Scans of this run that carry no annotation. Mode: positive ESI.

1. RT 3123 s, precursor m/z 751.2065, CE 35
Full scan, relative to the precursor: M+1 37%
271.071 94
313.215 3
367.187 2
433.147 3
475.314 1
485.223 1
501.198 1
503.201 11
519.144 100
665.106 1
733.262 2

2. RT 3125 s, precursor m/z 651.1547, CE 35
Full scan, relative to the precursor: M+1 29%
271.167 100
313.092 1
403.267 2
433.186 5
475.135 4
519.154 65
565.223 5
632.539 1

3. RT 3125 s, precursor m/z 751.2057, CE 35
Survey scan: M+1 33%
233.112 1
271.044 93
313.125 2
367.250 1
433.050 5
475.204 1
485.391 2
501.094 2
503.303 9
519.142 100
561.071 1
665.233 2
715.276 2
733.268 2

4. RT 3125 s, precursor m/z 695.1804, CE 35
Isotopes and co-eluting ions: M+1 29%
299.085 7
300.053 2
315.133 100
316.144 18
447.278 1
477.157 5
519.177 4
545.193 1
563.142 40
564.223 10
609.097 9
610.218 2
651.172 2
677.159 1

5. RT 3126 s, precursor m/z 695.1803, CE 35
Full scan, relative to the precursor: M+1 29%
270.856 1
299.079 8
300.148 2
315.130 100
357.092 1
447.220 1
477.080 5
519.196 3
545.234 1
563.144 37
609.074 8
651.101 1
677.434 1

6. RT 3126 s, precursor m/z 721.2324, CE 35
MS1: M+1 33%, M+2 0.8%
271.080 100
313.190 1
433.110 47
541.142 1
559.316 11

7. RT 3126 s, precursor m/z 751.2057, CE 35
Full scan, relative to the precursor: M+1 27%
233.138 3
271.053 90
313.200 2
367.204 2
433.051 5
475.159 1
485.197 1
501.012 2
503.209 11
519.136 100
665.264 2
715.158 1
733.145 2

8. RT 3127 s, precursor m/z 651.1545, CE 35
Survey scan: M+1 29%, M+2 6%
271.096 100
313.173 1
403.177 2
433.138 4
475.122 4
501.228 1
519.154 58
565.184 6
633.236 1

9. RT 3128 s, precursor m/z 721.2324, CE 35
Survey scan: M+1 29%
271.092 100
313.132 1
415.310 1
433.065 45
443.409 1
541.255 1
559.331 11
703.519 2

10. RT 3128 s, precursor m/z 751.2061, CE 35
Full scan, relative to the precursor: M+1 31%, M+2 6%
233.234 2
271.129 88
313.183 2
433.218 7
475.169 3
485.241 1
501.125 1
503.320 11
519.153 100
665.135 2
714.922 2
733.336 1

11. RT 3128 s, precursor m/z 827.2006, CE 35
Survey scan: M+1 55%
271.049 66
291.198 5
309.004 2
313.153 2
433.078 9
475.160 4
519.157 100
557.100 2
561.210 2
579.294 5
651.187 3
703.227 2
741.145 2
808.834 1

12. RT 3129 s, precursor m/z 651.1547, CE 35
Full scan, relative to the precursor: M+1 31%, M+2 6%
271.071 100
313.176 1
403.231 2
433.229 5
475.255 3
519.185 58
565.143 6
633.164 1

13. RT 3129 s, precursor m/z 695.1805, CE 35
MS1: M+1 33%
271.022 2
272.037 1
299.193 8
315.124 100
357.209 2
447.198 2
477.101 5
519.228 4
545.259 2
563.120 41
609.179 9
651.230 1
677.287 2

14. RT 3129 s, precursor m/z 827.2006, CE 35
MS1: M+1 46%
271.135 59
291.191 4
309.117 1
313.150 1
433.082 7
475.076 2
501.178 2
519.136 100
557.241 2
561.180 2
579.209 4
651.148 3
741.125 3
809.210 2

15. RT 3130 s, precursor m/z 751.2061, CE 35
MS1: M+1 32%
233.018 2
271.075 89
313.145 2
367.258 1
433.131 5
475.261 3
485.288 2
501.166 2
503.237 8
519.208 100
665.249 2
732.792 2

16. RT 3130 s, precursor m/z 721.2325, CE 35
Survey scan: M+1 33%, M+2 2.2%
253.260 3
271.125 100
313.240 2
415.295 2
433.148 45
443.323 7
539.412 2
548.571 2
556.389 6
557.241 3
559.476 15
574.515 5
702.459 3
703.277 4

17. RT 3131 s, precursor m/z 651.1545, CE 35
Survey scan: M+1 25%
271.085 100
403.167 2
433.193 5
475.225 2
501.246 1
519.185 57
565.188 6
632.367 1
633.291 1

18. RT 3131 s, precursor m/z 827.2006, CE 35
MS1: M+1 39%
271.156 65
291.070 3
308.995 2
313.007 1
433.145 7
475.287 3
501.112 2
519.159 100
557.175 2
561.229 2
579.236 6
651.240 3
741.054 4
809.241 1

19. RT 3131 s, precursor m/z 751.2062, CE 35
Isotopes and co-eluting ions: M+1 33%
233.027 3
271.149 79
313.117 1
367.263 1
403.304 1
433.076 6
475.101 3
501.180 2
503.252 7
519.114 100
665.209 3
733.259 1

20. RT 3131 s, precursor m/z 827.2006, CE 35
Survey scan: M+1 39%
271.117 55
272.188 2
291.097 5
313.130 2
433.078 7
475.154 3
519.161 100
520.208 5
557.167 2
579.215 6
651.227 4
703.152 2
741.100 2
809.268 2

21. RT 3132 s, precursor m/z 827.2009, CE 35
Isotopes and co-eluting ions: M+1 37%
271.103 63
291.117 4
308.967 2
313.099 2
433.158 7
475.087 2
519.142 100
557.217 2
561.084 2
579.155 5
651.234 4
703.095 2
741.189 1
809.185 2

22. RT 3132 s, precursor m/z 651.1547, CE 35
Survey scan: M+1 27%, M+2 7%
271.074 100
313.181 1
403.294 1
433.151 5
475.219 3
501.141 1
519.157 56
565.128 6
632.567 1

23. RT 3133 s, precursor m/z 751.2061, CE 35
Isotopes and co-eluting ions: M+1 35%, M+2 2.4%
233.046 4
271.082 83
301.011 1
313.143 1
433.168 9
475.234 3
501.202 2
503.317 7
519.124 100
665.148 3
733.253 2

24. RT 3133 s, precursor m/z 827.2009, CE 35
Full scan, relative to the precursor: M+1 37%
271.066 53
272.082 2
291.122 4
433.090 5
475.314 3
501.209 1
519.167 100
520.164 5
557.231 2
561.239 2
579.178 5
651.148 3
703.144 2
741.073 3

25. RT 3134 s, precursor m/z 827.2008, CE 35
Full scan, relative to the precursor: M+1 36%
271.086 63
291.220 4
313.100 1
403.193 1
433.170 6
475.206 2
501.206 1
519.169 100
557.116 2
561.280 1
579.210 5
651.256 3
741.148 3
809.085 1

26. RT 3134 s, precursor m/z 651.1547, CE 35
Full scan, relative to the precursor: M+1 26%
271.110 100
313.023 1
403.166 2
433.213 6
475.255 3
501.208 1
519.169 57
565.095 6
632.372 1
633.268 2

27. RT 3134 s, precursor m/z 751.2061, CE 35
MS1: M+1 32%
233.086 5
271.100 81
301.126 1
313.153 2
433.073 8
463.074 1
475.226 4
485.294 2
501.306 2
503.169 8
519.157 100
665.220 3
733.299 1

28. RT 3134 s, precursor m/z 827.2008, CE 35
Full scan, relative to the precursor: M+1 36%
271.115 52
291.190 4
313.150 2
433.152 6
475.168 2
519.160 100
520.174 5
557.179 3
561.112 2
579.199 5
651.146 3
703.123 2
741.126 3
809.195 2

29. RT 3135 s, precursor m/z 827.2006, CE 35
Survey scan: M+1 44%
271.084 58
291.067 4
309.111 1
313.134 2
433.114 7
475.288 3
519.155 100
557.207 2
561.200 1
579.270 5
651.165 3
703.115 1
741.036 2
809.202 1

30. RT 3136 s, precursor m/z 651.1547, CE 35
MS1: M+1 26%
271.101 100
313.100 2
403.201 2
433.049 5
475.165 3
501.163 2
519.152 60
565.154 6
633.282 1

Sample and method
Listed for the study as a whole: Petroselinum crispum, blank sample
MS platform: LTQ-FT (Thermo Fisher Scientific)
Sample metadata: treatment: cultivation shelf grown; cultivar: Paramount; tissue: shoot; organism: Petroselinum crispum
Study: LC-MS analysis of parsley
